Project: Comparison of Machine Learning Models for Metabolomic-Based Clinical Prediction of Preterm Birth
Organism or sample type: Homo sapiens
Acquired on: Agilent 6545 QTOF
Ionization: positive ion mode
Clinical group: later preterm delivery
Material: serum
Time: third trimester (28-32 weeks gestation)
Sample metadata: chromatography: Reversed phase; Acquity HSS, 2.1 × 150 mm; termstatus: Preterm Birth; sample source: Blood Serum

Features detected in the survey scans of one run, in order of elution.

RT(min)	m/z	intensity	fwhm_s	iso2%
0.61	157.083	8.2e2	26	-
0.74	153.032	5.5e2	4	-
0.74	66.018	8.4e2	3	-
0.74	68.982	6.6e2	3	-
0.75	82.014	2.0e3	3	-
0.75	126.999	8.1e2	3	-
0.75	74.033	7.0e2	3	-
0.75	73.532	3.5e3	4	-
0.75	168.025	7.9e2	3	-
0.75	74.531	5.4e2	3	-
0.75	146.081	5.4e2	2	-
0.76	128.019	8.2e2	3	-
0.77	130.086	2.7e3	2	-
0.77	309.165	1.9e3	2	-
0.77	133.097	1.2e3	2	-
0.77	116.070	9.4e2	2	-
0.77	295.150	5.5e2	2	-
0.77	156.077	1.6e3	4	-
0.77	310.187	5.6e2	2	-
0.78	169.095	1.3e3	4	-
0.78	272.944	1.1e3	2	-
0.78	220.935	8.6e2	2	-
0.78	204.957	8.0e2	2	-
0.78	331.147	5.3e2	3	-
0.79	288.921	8.9e2	3	-
0.79	212.040	5.7e2	4	-
0.80	189.160	1.8e3	4	-
0.80	287.070	6.9e2	3	-
0.80	676.858	5.3e2	3	-
0.81	259.064	7.4e2	3	-
0.81	355.056	5.5e2	3	-
0.82	327.051	2.0e3	3	-
0.82	200.041	6.5e2	3	-
0.82	906.823	3.5e3	2	-
0.82	974.809	2.2e3	2	-
0.82	668.867	1.2e3	2	-
0.82	736.855	1.2e3	2	-
0.82	804.841	1.0e3	2	-
0.82	177.061	1.0e3	3	-
0.82	378.899	9.9e2	3	-
